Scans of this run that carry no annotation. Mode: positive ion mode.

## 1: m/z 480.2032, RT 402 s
144.0635  0.18;
172.1115  0.19;
179.0099  0.21;
181.0107  0.19;
197.1306  0.33;
207.0302  0.25;
228.0661  0.34;
243.0940  0.19;
339.1627  0.16;
382.2024  0.21;
393.1543  0.17;
403.9367  0.20;
404.1812  1.00;
405.1870  0.30

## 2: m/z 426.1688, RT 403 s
155.0161  0.37;
166.0668  0.59;
219.0054  0.80;
220.0065  0.41;
234.0139  0.99;
246.9999  0.96;
259.1812  0.24;
262.0123  1.00;
299.0620  0.51;
316.0908  0.39;
329.0787  0.38;
330.0798  0.21;
344.0894  0.83;
426.1629  0.22

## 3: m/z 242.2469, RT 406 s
97.0946  0.17;
105.0669  0.14;
116.1073  0.18;
123.1152  0.14;
133.1027  0.17;
142.0694  0.15;
144.0957  0.14;
149.0949  0.18;
162.1041  0.16;
163.0222  0.15;
166.9033  0.15;
167.9892  0.14;
182.1119  0.18;
242.2496  1.00

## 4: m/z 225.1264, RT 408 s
103.0525  0.04;
105.0688  0.05;
107.0461  0.12;
117.0656  0.05;
119.0829  0.25;
127.0557  0.05;
128.0599  0.30;
129.0676  0.19;
131.0452  0.04;
132.0554  0.14;
147.0790  1.00;
148.0832  0.17;
155.0592  0.10;
167.9917  0.04

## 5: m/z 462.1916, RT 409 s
168.1295  0.16;
266.9953  0.11;
291.1807  0.22;
328.2298  0.14;
330.2364  0.11;
334.7372  0.19;
339.1616  0.11;
351.1483  0.13;
355.1698  0.14;
418.1920  0.35;
419.2655  0.11;
421.1321  0.12;
428.2022  0.13;
462.1882  1.00

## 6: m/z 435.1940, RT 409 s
105.0335  1.00;
106.0221  0.13;
106.0338  0.12;
167.9799  0.16;
167.9956  0.23;
214.0978  0.11;
263.0968  0.10;
283.2878  0.14;
317.0778  0.11;
368.3521  0.10;
369.0252  0.14;
397.2131  0.12;
433.2410  0.11;
433.2950  0.42

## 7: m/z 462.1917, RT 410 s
131.0774  0.12;
182.1240  0.12;
208.1338  0.13;
221.1001  0.13;
262.1714  0.14;
330.9368  0.12;
350.1546  0.23;
351.1556  0.11;
359.2295  0.13;
375.1913  0.14;
403.2755  0.17;
418.2041  0.29;
419.2065  0.16;
462.1951  1.00

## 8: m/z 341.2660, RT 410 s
109.0150  0.10;
125.0950  0.07;
132.0415  0.11;
141.0486  0.07;
167.9907  0.14;
169.9924  0.06;
175.1124  0.06;
190.8234  0.05;
191.1428  1.00;
192.1424  0.22;
193.1566  0.05;
223.0185  0.07;
325.2183  0.13;
341.2687  0.09

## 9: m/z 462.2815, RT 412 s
149.0637  0.14;
167.9969  0.18;
181.1256  0.37;
208.1306  0.33;
214.1136  0.15;
262.0052  0.14;
267.0861  0.13;
290.1422  0.18;
339.1742  0.12;
350.1656  0.14;
402.2620  0.34;
403.2805  0.12;
418.2021  0.29;
462.2834  1.00

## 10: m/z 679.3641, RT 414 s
117.0926  0.02;
129.0388  0.03;
132.0814  0.02;
283.2650  0.11;
309.2001  0.02;
322.2699  0.03;
366.6789  0.02;
376.2400  0.15;
376.3781  0.02;
377.2474  0.08;
596.3240  0.02;
670.8771  0.02;
675.3545  0.03;
679.3611  1.00

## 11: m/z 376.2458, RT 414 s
136.1061  0.20;
140.9939  0.12;
164.1066  0.19;
173.1255  0.14;
175.1426  0.12;
186.9789  0.08;
204.0873  0.11;
205.8939  0.10;
222.1065  0.08;
245.1188  0.10;
264.1158  0.48;
311.2934  0.09;
343.2155  0.10;
376.2466  1.00

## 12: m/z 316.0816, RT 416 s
105.0633  0.09;
119.0580  0.08;
131.0848  0.11;
140.1157  0.10;
149.0635  0.09;
154.0292  0.08;
165.9767  0.39;
166.9861  0.46;
167.9918  0.39;
202.9963  0.09;
223.0207  0.09;
260.0163  1.00;
301.1747  0.08;
314.1734  0.11

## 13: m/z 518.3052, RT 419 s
100.9186  0.20;
105.0689  0.91;
188.1424  1.00;
207.0559  0.22;
218.1143  0.20;
228.0979  0.29;
310.1848  0.24;
311.1876  0.21;
341.1832  0.23;
391.1973  0.24;
414.2430  0.88;
415.2585  0.29;
500.3403  0.19;
518.3123  0.37

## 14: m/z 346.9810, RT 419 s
98.0004  0.11;
111.1188  0.23;
133.1055  0.12;
136.0170  0.12;
145.0979  0.12;
149.1106  0.13;
159.1110  0.13;
167.9948  0.12;
179.9920  1.00;
211.9674  0.16;
231.0585  0.13;
232.1327  0.12;
264.1412  0.16;
317.1091  0.12

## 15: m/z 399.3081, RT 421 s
98.9586  0.17;
128.0543  0.14;
133.9685  0.18;
161.1135  0.16;
177.0913  0.13;
203.0643  0.17;
217.1871  0.14;
250.2531  0.13;
313.1351  0.22;
357.1483  0.21;
359.1895  0.20;
397.2455  0.17;
397.3539  0.13;
399.3044  1.00

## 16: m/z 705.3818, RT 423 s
159.1171  0.03;
327.0774  0.03;
347.1938  0.03;
397.1895  0.03;
434.1562  0.03;
479.2642  0.05;
535.4632  0.03;
551.5049  0.11;
552.5110  0.03;
566.0495  0.03;
625.3068  0.04;
625.3406  0.06;
626.3278  0.03;
705.3833  1.00

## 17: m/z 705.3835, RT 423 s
97.1031  0.06;
193.1137  0.04;
261.0447  0.03;
280.2583  0.03;
343.2598  0.04;
445.2262  0.04;
453.2072  0.05;
465.2832  0.04;
477.2443  0.05;
535.4855  0.05;
551.5019  0.12;
579.3577  0.04;
625.3172  0.04;
705.3792  1.00

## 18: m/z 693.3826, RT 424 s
117.0920  0.06;
123.1147  0.10;
225.2193  0.07;
229.0239  0.05;
233.0136  0.04;
299.2586  0.08;
339.1337  0.05;
389.2450  0.05;
471.1261  0.05;
523.4687  0.35;
524.4877  0.07;
546.8105  0.06;
553.5519  0.04;
693.3820  1.00

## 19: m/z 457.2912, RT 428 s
117.0688  0.08;
138.0508  0.08;
149.0576  0.08;
211.1078  0.12;
229.1783  0.07;
285.1118  0.07;
293.0251  0.08;
313.2713  0.07;
318.1614  0.07;
377.1948  0.17;
384.2568  0.07;
392.8992  0.07;
437.2260  0.07;
457.2862  1.00

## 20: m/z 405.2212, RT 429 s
105.0466  0.06;
105.0689  0.46;
106.0712  0.15;
135.0772  0.06;
147.1134  0.05;
167.9892  0.09;
205.0611  0.05;
221.0963  0.17;
221.1213  0.05;
249.1254  1.00;
250.1267  0.12;
275.2361  0.06;
327.1726  0.90;
328.1743  0.22

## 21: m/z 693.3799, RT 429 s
97.1025  0.03;
114.0817  0.03;
123.1152  0.02;
162.9642  0.03;
209.0818  0.03;
299.2567  0.04;
381.2188  0.02;
391.1901  0.02;
523.4644  0.15;
524.4772  0.07;
537.4842  0.03;
551.5014  0.03;
636.4253  0.03;
693.3795  1.00

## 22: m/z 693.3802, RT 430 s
125.1284  0.06;
137.1318  0.06;
144.0743  0.08;
158.0502  0.06;
188.1088  0.07;
225.2243  0.09;
311.2938  0.32;
313.2958  0.06;
313.6972  0.08;
487.2960  0.07;
523.4735  0.59;
523.5724  0.07;
524.4783  0.12;
693.3782  1.00

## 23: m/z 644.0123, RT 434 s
164.0935  0.19;
175.1001  0.18;
196.8363  0.19;
198.0584  0.16;
221.1357  0.19;
306.2294  0.17;
311.2971  1.00;
312.2868  0.25;
348.1900  0.17;
356.2081  0.19;
361.1796  0.16;
371.2381  0.16;
432.8243  0.20;
533.2443  0.22

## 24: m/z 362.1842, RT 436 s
185.0130  0.05;
219.1369  0.04;
248.1173  0.13;
257.1222  0.09;
267.0894  0.09;
285.0999  0.32;
287.0924  0.04;
298.1732  0.06;
303.1080  0.07;
304.1166  0.07;
312.1317  0.04;
340.3195  0.04;
360.3593  0.05;
362.1843  1.00

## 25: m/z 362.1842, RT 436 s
123.1457  0.04;
167.0698  0.03;
193.0962  0.03;
207.0815  0.06;
234.1227  0.03;
268.2925  0.03;
285.0716  0.03;
285.1015  0.11;
298.1614  0.06;
299.1158  0.03;
312.1408  0.15;
313.1418  0.04;
326.3115  0.03;
362.1831  1.00

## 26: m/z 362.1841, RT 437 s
103.0943  0.17;
108.9638  0.22;
111.0442  0.28;
132.0487  0.18;
247.0688  0.17;
258.1219  0.16;
268.2996  0.19;
281.9007  0.16;
285.0988  0.16;
298.1477  0.19;
317.0132  0.20;
340.3130  0.17;
360.3676  0.32;
362.1828  1.00

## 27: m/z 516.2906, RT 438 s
105.0366  0.16;
105.0699  0.13;
132.0394  0.24;
148.0896  0.08;
215.1408  0.09;
252.1028  0.10;
307.1458  0.08;
329.1336  0.24;
330.1499  0.11;
356.1643  0.09;
434.1618  0.11;
434.2107  1.00;
435.2124  0.46;
516.2839  0.25

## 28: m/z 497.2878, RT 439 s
111.1214  0.03;
121.0631  0.04;
150.9770  0.03;
173.0785  0.04;
177.9771  0.03;
182.0148  0.04;
185.0770  0.04;
211.0961  0.03;
218.9635  0.03;
219.1395  0.04;
293.1929  0.03;
440.1443  0.03;
495.2886  0.13;
497.2894  1.00

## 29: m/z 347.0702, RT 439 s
98.0076  0.25;
113.0378  0.06;
147.1027  0.07;
177.1618  0.07;
180.0836  1.00;
181.0856  0.23;
182.0864  0.14;
187.0718  0.05;
188.1424  0.05;
189.1646  0.05;
284.1280  0.05;
303.2188  0.06

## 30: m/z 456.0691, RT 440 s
148.0220  0.12;
154.0679  0.15;
179.9933  0.22;
180.9984  0.11;
182.0086  0.12;
191.9940  0.19;
207.0043  0.83;
208.0075  0.15;
228.0801  0.08;
255.0940  0.16;
272.0570  0.25;
289.0821  1.00;
290.0891  0.19;
291.0761  0.08

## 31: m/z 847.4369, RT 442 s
299.2589  0.09;
299.3357  0.01;
301.1177  0.01;
369.1476  0.01;
435.2560  0.01;
478.0457  0.01;
501.3313  0.01;
523.4658  0.02;
552.5049  0.01;
603.3455  0.01;
673.2797  0.02;
843.7480  0.01;
845.4063  0.02;
847.4361  1.00

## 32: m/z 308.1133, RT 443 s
109.1028  0.08;
113.9772  0.07;
121.1048  0.07;
123.1175  0.08;
136.0674  0.08;
149.1286  0.12;
150.1341  0.06;
166.9818  0.12;
167.9942  1.00;
170.9884  0.07;
183.0744  0.07;
223.1680  0.09;
228.1217  0.08;
308.1131  0.22

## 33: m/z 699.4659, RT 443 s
95.0825  0.06;
335.2582  0.04;
343.2108  0.05;
374.2477  0.04;
479.2950  0.04;
524.4790  0.05;
526.4689  0.05;
563.3307  0.04;
621.1481  0.05;
621.2144  0.04;
621.4161  0.05;
628.5279  0.04;
697.3728  0.05;
699.4609  1.00

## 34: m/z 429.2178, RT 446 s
120.0830  0.05;
124.0849  0.07;
161.9691  0.06;
179.1160  0.11;
191.1433  0.21;
193.0773  0.06;
218.9980  0.06;
223.0924  0.10;
246.9946  0.18;
261.1942  0.06;
295.1668  0.08;
329.0814  0.11;
379.2049  0.06;
429.2154  1.00

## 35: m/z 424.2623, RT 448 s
105.0692  1.00;
106.0726  0.12;
145.0612  0.06;
178.1669  0.03;
184.0706  0.06;
193.0778  0.06;
202.0770  0.04;
223.0974  0.24;
225.1377  0.06;
232.1031  0.03;
251.1415  0.24;
252.1457  0.12;
329.1971  0.06;
381.1996  0.04

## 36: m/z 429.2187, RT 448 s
105.0683  0.16;
193.0720  0.12;
223.0998  0.14;
232.0930  0.12;
243.1642  0.11;
246.9971  0.27;
317.1849  0.08;
324.3246  0.09;
332.2229  0.09;
356.1078  0.09;
373.2724  0.08;
396.1103  0.09;
427.3178  0.17;
429.2136  1.00

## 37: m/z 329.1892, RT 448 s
102.0919  0.03;
103.0530  0.04;
105.0683  0.45;
106.0728  0.10;
129.0687  0.04;
179.0872  0.02;
181.1044  0.03;
183.0821  0.02;
204.0938  0.03;
222.1214  0.02;
251.1411  1.00;
252.1449  0.25;
253.1467  0.06;
327.2209  0.03

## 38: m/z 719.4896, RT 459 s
95.0845  0.06;
153.1409  0.04;
195.0015  0.49;
299.2534  0.05;
523.4603  0.05;
524.4752  0.05;
526.2000  0.03;
659.2991  0.13;
660.2801  0.06;
661.2977  0.05;
701.4545  0.04;
716.4557  0.04;
717.4562  0.06;
719.4889  1.00

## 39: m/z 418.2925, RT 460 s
144.0714  0.04;
162.0920  0.04;
251.1418  0.08;
260.0243  0.04;
273.0742  0.06;
301.1402  0.05;
304.1501  0.05;
306.1715  0.11;
322.1833  0.04;
342.1363  0.06;
359.1677  0.04;
362.8426  0.05;
364.0836  0.07;
418.2918  1.00

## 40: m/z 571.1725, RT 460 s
163.0197  0.06;
179.0105  0.11;
189.1462  0.07;
206.0112  0.09;
219.0682  0.06;
262.1366  0.08;
337.1526  0.05;
354.3354  0.05;
377.0441  0.18;
399.0223  0.34;
404.1833  0.33;
551.5146  0.08;
569.5305  0.15;
571.1651  1.00

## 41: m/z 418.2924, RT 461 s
107.0458  0.07;
118.9650  0.08;
147.1112  0.08;
174.9999  0.06;
177.1610  0.06;
191.1428  0.13;
244.1418  0.08;
268.0821  0.08;
293.9032  0.07;
295.1909  0.05;
306.1724  0.10;
331.1806  0.05;
362.3402  0.09;
418.2943  1.00

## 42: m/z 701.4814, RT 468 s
100.1147  0.05;
117.0690  0.04;
187.1145  0.04;
249.1580  0.04;
327.0729  0.05;
337.2595  0.04;
391.1804  0.04;
393.2922  0.04;
394.3065  0.04;
409.3774  0.04;
643.4268  0.04;
659.2855  0.13;
660.2607  0.04;
701.4811  1.00

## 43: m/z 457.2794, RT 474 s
101.0587  0.62;
111.0426  0.73;
119.0834  0.17;
129.0544  0.83;
147.0641  0.17;
149.0965  0.14;
175.0786  0.20;
202.1683  0.14;
211.1310  1.00;
212.1363  0.14;
224.2024  0.14;
229.1436  0.33;
309.2668  0.21;
457.2774  0.26

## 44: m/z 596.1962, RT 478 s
135.0790  0.10;
175.1141  0.13;
177.0871  0.07;
191.1415  0.98;
192.1463  0.14;
221.1010  0.09;
291.1595  0.07;
323.2014  0.11;
383.2153  0.18;
446.0898  0.40;
447.0945  0.06;
540.1317  0.19;
542.1362  0.07;
596.1976  1.00

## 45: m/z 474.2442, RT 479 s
135.0795  0.11;
152.0151  0.21;
173.1308  0.21;
191.1422  1.00;
192.1411  0.49;
226.1319  0.12;
239.1046  0.11;
240.0812  0.15;
268.0772  0.14;
281.1899  0.17;
285.1151  0.18;
324.1427  0.15;
418.1819  0.41;
474.2468  0.84

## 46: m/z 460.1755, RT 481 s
103.0559  0.17;
105.0696  0.07;
106.0719  0.10;
209.1297  0.34;
215.1444  0.08;
222.0984  0.09;
237.1259  1.00;
238.1263  0.21;
293.1867  0.31;
300.0527  0.07;
356.1103  0.45;
357.1159  0.11;
358.1085  0.06;
460.1778  0.12

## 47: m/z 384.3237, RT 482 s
111.0763  0.14;
121.0663  0.14;
123.1132  0.16;
143.0898  0.27;
147.1136  0.11;
150.1388  0.12;
161.1302  0.10;
162.1226  0.12;
185.1325  0.13;
185.8907  0.16;
219.1929  0.16;
262.0959  0.15;
346.3259  0.10;
384.3237  1.00

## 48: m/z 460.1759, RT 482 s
103.0587  0.16;
144.0876  0.14;
147.1133  0.13;
158.1160  0.16;
166.9859  0.23;
189.1253  0.15;
210.1395  0.20;
224.1095  0.12;
237.1240  1.00;
237.1941  0.13;
238.1323  0.30;
293.1933  0.24;
322.2373  0.13;
356.1057  0.36

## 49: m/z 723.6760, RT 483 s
100.1112  0.11;
109.0986  0.04;
123.1170  0.04;
179.1749  0.04;
208.1625  0.04;
210.1815  0.05;
263.2424  0.04;
280.2628  0.08;
297.1339  0.06;
362.3404  1.00;
363.3441  0.27;
549.4742  0.04;
551.4984  0.08;
552.5051  0.06

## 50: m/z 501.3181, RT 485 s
164.1391  0.04;
186.1002  0.02;
193.0706  0.02;
194.0792  0.02;
213.0533  0.02;
283.1765  0.03;
286.2433  0.02;
289.1775  0.02;
375.2487  0.02;
478.3026  0.03;
498.2025  0.03;
499.2449  0.02;
499.4119  0.02;
501.3207  1.00

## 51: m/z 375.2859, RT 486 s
109.1006  0.14;
123.1307  0.10;
125.0314  0.17;
150.0363  0.10;
163.0715  0.13;
167.9950  0.13;
177.1285  0.10;
204.1567  0.15;
209.1374  0.13;
231.2101  0.11;
233.1381  0.18;
295.1969  0.17;
373.2846  0.17;
375.2848  1.00

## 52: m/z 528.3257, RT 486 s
105.0698  0.74;
106.0735  0.25;
139.0763  0.20;
150.0374  0.12;
153.9747  0.14;
167.0686  0.13;
185.0810  1.00;
186.0860  0.23;
280.0702  0.17;
334.0728  0.13;
359.9585  0.12;
360.1618  0.14;
362.0661  0.32;
399.1586  0.16

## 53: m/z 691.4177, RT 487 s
122.1068  0.09;
191.1164  0.08;
199.9668  0.33;
200.9678  0.31;
201.9572  0.19;
337.1033  0.12;
384.3184  0.10;
421.1330  0.09;
523.4710  0.11;
534.2869  0.13;
549.4977  0.16;
550.4901  0.10;
551.5013  0.13;
691.4148  1.00

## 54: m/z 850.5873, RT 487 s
126.0522  0.48;
144.0659  0.83;
294.2471  0.62;
295.2367  0.26;
299.2560  0.35;
306.2413  0.38;
308.2519  0.28;
320.2566  0.32;
336.2510  0.21;
354.2669  0.71;
372.2745  1.00;
386.2875  0.57;
534.3201  0.25;
551.5136  0.20

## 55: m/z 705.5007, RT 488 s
151.0358  0.12;
187.0299  0.12;
328.0801  0.21;
344.0861  0.15;
397.2247  0.12;
400.2250  0.12;
453.2120  0.73;
454.2260  0.26;
551.5017  0.87;
552.4981  0.23;
579.3528  0.45;
580.3504  0.20;
581.3595  0.14;
705.4979  1.00

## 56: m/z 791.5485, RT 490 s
138.1265  0.06;
163.0962  0.05;
228.0547  0.06;
259.0377  0.07;
299.7628  0.05;
311.2931  0.06;
312.3163  0.06;
373.2578  0.07;
379.2632  0.05;
384.3279  0.10;
438.2578  0.06;
609.0696  0.06;
789.4766  0.29;
791.5548  1.00

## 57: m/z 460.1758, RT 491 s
159.0803  0.03;
189.1271  0.42;
190.1316  0.10;
194.0750  0.03;
195.0792  0.04;
208.0907  0.04;
222.1035  0.06;
237.1262  1.00;
238.1291  0.30;
358.1148  0.03;
404.1118  0.40;
405.1219  0.10;
406.1119  0.06;
460.1762  0.17

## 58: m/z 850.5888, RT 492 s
126.0532  0.33;
144.0648  0.34;
294.2416  0.59;
295.2469  0.15;
306.2458  0.24;
308.2575  0.35;
354.2643  0.25;
355.2677  0.13;
368.2829  0.08;
372.2716  1.00;
373.2795  0.23;
386.2907  0.34;
534.3247  0.25;
548.3420  0.13

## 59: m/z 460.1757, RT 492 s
129.0632  0.13;
147.0765  0.10;
155.1142  0.10;
157.0504  0.14;
165.0539  0.10;
167.9903  0.16;
179.0889  0.10;
183.1165  0.10;
189.1251  0.45;
197.0954  0.11;
232.1749  0.10;
237.1268  1.00;
238.1291  0.40;
404.1134  0.73

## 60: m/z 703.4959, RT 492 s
239.0874  0.02;
251.0586  0.02;
327.0701  0.04;
453.2198  0.14;
454.2169  0.03;
455.2103  0.02;
551.4999  0.04;
552.5064  0.02;
579.3640  0.11;
580.3716  0.03;
699.9726  0.02;
700.4956  0.03;
700.9772  0.03;
703.4966  1.00

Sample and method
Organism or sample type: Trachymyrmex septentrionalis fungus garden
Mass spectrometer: maXis
Study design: Fungus garden extracts from Trachymyrmex septentrionalis ant colonies were profiled by LC-MS/MS to test an ion identity networking workflow. The design is observational across colonies, with methanol blanks and a standard mix.
This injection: extract: dichloromethane-methanol 2:1; latitude and longitude as deposited: 34.58 N, 78.45 W; method: reverse phase C18, ESI positive, maXis Q-TOF; material: fungus garden
Title: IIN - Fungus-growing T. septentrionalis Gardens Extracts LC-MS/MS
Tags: Trachymyrmex septentrionalis, Fungus-growing ants
